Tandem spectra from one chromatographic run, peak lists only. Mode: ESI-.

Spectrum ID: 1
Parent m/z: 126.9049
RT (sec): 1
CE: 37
  peak_mz      Int.
  126.905     1.000
END

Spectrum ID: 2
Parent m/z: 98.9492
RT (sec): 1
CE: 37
  peak_mz      Int.
   82.954     0.048
   98.949     1.000
END

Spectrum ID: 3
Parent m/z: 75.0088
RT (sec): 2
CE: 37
  peak_mz      Int.
   72.993     0.067
   75.009     1.000
END

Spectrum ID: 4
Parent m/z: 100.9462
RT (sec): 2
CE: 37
  peak_mz      Int.
   84.951     0.036
  100.946     1.000
END

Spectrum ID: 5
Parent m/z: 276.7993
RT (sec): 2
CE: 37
  peak_mz      Int.
  126.905     1.000
  276.800     0.950
END

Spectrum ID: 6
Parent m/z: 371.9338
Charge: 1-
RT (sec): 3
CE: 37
  peak_mz      Int.
  126.905     1.000
END

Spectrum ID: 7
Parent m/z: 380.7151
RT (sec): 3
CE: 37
  peak_mz      Int.
  126.905     1.000
  380.715     0.146
END

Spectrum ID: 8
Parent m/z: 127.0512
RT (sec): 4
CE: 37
  peak_mz      Int.
  126.905     1.000
  127.048     0.005
END

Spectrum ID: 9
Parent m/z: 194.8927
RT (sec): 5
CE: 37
  peak_mz      Int.
  126.905     1.000
  194.893     0.032
END

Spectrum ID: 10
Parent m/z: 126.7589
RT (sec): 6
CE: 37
  peak_mz      Int.
  126.905     1.000
END

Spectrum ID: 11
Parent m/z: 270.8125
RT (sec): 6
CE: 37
  peak_mz      Int.
   71.017     0.064
  126.905     1.000
END

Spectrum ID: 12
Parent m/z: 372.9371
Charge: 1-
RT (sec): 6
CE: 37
  peak_mz      Int.
  126.905     1.000
END

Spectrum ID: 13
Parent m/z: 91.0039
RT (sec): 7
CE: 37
  peak_mz      Int.
   71.134     1.000
   82.026     0.215
   82.286     0.225
END

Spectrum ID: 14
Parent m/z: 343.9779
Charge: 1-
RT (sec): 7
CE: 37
  peak_mz      Int.
   63.288     0.049
   64.357     0.052
   66.695     0.057
   94.204     0.058
   98.949     1.000
  145.232     0.066
  165.430     0.057
  190.013     0.069
  341.196     0.059
END

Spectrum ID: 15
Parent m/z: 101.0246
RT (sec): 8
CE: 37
  peak_mz      Int.
   84.951     1.000
END

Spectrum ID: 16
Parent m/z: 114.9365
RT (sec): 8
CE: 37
  peak_mz      Int.
   60.915     0.033
  108.024     0.044
  111.014     0.035
  114.937     1.000
END

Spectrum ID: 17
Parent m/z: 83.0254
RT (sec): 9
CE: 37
  peak_mz      Int.
   54.605     0.049
   61.630     0.050
   73.493     0.048
   83.025     1.000
END

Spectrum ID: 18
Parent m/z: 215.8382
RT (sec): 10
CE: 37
  peak_mz      Int.
   98.935     0.018
  116.838     0.018
  126.905     0.407
  215.838     1.000
END

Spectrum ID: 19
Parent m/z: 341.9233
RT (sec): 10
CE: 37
  peak_mz      Int.
  126.905     1.000
  185.773     0.044
  314.220     0.041
END

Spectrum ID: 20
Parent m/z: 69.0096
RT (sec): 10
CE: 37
  peak_mz      Int.
   52.203     0.478
   55.890     0.529
   69.010     1.000
END

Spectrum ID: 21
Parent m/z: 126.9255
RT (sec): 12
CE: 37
  peak_mz      Int.
  126.905     1.000
END

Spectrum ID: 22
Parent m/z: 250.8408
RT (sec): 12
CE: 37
  peak_mz      Int.
   83.559     0.031
  100.946     1.000
  126.905     0.171
  127.563     0.038
  164.445     0.034
  182.496     0.037
  250.841     0.252
END

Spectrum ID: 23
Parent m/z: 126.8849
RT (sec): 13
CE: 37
  peak_mz      Int.
  126.905     1.000
END

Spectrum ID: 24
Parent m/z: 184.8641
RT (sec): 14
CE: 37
  peak_mz      Int.
   56.547     0.023
   57.388     0.027
   63.955     0.025
   66.492     0.024
   69.170     0.025
   72.146     0.056
   84.391     0.027
   89.295     0.026
   98.241     0.025
  119.348     0.028
  126.905     1.000
  142.465     0.029
  184.864     0.337
END

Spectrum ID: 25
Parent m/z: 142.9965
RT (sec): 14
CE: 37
  peak_mz      Int.
   55.210     0.144
   67.072     0.152
   72.396     0.254
   75.009     1.000
   83.681     0.139
   95.282     0.176
   97.064     0.158
  100.406     0.150
  104.418     0.135
  111.388     0.143
  124.194     0.149
END

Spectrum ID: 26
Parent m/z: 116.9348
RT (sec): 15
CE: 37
  peak_mz      Int.
   61.414     0.073
   70.841     0.477
   70.846     0.150
   73.030     0.459
   87.619     0.089
   97.389     0.192
  116.935     1.000
END

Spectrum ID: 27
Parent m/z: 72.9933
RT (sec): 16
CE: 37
  peak_mz      Int.
   66.670     0.529
   72.993     1.000
END

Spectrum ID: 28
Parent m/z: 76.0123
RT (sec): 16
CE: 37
  peak_mz      Int.
   59.756     0.137
   62.859     0.150
   66.147     0.157
   76.012     1.000
END

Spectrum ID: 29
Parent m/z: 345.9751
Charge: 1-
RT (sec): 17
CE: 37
  peak_mz      Int.
   71.011     0.134
   71.049     0.130
   71.056     1.000
   78.038     0.135
  100.946     0.896
  143.998     0.149
  211.929     0.140
END

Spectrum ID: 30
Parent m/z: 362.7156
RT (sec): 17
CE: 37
  peak_mz      Int.
   52.067     0.074
  122.838     0.073
  126.905     0.765
  156.032     0.068
  180.113     0.070
  181.087     0.073
  362.716     1.000
END

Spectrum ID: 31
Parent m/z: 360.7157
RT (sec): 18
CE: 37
  peak_mz      Int.
  126.906     0.541
  286.249     0.105
  318.683     0.117
  360.716     1.000
END

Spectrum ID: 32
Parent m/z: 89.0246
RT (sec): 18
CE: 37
  peak_mz      Int.
   71.253     1.000
   79.295     0.152
   89.025     0.388
END

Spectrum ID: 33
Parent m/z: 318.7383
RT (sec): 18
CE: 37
  peak_mz      Int.
   50.015     0.046
   87.088     0.043
   92.918     0.045
  126.905     0.193
  214.271     0.050
  318.738     1.000
END

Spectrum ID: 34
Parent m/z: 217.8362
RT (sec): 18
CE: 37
  peak_mz      Int.
   64.965     0.068
  126.906     0.639
  148.147     0.073
  217.837     1.000
END

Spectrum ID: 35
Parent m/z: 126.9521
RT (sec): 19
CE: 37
  peak_mz      Int.
  126.905     1.000
  127.048     0.007
END

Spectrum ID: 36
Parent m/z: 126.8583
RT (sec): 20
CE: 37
  peak_mz      Int.
  126.905     1.000
END

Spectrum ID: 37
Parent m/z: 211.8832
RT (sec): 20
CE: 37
  peak_mz      Int.
   51.046     0.047
   76.595     0.046
  116.837     0.049
  126.905     1.000
  134.225     0.046
  154.755     0.046
  166.653     0.051
END

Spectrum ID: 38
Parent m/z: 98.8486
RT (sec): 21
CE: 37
  peak_mz      Int.
   82.955     1.000
END

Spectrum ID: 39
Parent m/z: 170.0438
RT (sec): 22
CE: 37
  peak_mz      Int.
   50.265     0.078
   61.297     0.087
   64.954     0.081
   69.865     0.088
   72.346     0.166
   81.638     0.083
  102.056     1.000
  137.570     0.080
  150.366     0.078
  151.102     0.076
  160.546     0.076
END

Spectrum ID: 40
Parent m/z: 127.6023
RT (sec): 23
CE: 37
  peak_mz      Int.
   54.948     0.475
   59.102     0.508
   70.873     0.493
   72.430     1.000
   86.214     0.535
  100.611     0.492
  105.252     0.542
END

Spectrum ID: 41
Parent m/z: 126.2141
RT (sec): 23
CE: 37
  peak_mz      Int.
   51.491     0.509
   72.317     0.559
   73.025     1.000
   73.642     0.475
END

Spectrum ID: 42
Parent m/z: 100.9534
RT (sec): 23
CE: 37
  peak_mz      Int.
   84.951     1.000
END

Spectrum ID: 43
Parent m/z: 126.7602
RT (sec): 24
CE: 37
  peak_mz      Int.
  126.905     1.000
END

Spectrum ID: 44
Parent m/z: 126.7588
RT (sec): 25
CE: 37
  peak_mz      Int.
  126.905     1.000
END

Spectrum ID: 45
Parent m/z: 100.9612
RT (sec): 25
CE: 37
  peak_mz      Int.
   84.951     1.000
END

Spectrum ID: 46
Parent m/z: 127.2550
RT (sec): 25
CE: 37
  peak_mz      Int.
  126.905     1.000
END

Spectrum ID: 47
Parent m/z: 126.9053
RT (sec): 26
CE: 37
  peak_mz      Int.
  126.905     1.000
END

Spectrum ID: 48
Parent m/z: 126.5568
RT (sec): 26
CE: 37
  peak_mz      Int.
  126.905     1.000
  127.049     0.006
END

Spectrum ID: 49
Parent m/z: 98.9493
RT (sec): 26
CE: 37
  peak_mz      Int.
   82.954     0.045
   98.949     1.000
END

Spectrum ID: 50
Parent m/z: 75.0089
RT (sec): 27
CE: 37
  peak_mz      Int.
   72.993     0.071
   75.009     1.000
END

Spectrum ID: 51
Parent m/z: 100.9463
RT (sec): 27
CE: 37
  peak_mz      Int.
   84.952     0.041
  100.946     1.000
END

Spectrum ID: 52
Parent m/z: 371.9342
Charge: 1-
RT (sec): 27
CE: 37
  peak_mz      Int.
  126.905     1.000
END

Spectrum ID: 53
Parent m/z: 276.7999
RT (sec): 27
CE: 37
  peak_mz      Int.
  126.905     1.000
  276.800     0.877
END

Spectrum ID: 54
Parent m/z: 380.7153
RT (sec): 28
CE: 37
  peak_mz      Int.
  126.905     1.000
  380.716     0.098
END

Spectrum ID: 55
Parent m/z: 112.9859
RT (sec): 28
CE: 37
  peak_mz      Int.
   67.331     0.032
   68.996     1.000
   72.549     0.059
   75.952     0.034
END

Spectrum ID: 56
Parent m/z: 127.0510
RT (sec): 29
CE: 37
  peak_mz      Int.
  126.905     1.000
  127.050     0.008
END

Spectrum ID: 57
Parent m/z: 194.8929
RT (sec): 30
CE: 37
  peak_mz      Int.
   71.206     0.034
  126.905     1.000
  194.893     0.050
END

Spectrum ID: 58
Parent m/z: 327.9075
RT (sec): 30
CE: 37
  peak_mz      Int.
  126.905     1.000
END

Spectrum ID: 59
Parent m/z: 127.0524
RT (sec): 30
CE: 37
  peak_mz      Int.
  126.905     1.000
END

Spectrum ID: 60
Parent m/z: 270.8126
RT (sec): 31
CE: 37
  peak_mz      Int.
   71.020     0.058
  126.905     1.000
END

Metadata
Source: Mus musculus
Mass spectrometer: Thermo Q Exactive Plus Orbitrap
Time: 60 min after glutamine
Treatment: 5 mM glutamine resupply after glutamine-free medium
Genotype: wild type
Material: primary hepatocytes
This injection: chromatography: Other; HILICpak VT50 2D column (150 mm x 2.0 mm, 5 µm particle size, Shodex, Japan)
Title: GLS2KO vs WT mouse hepatocytes
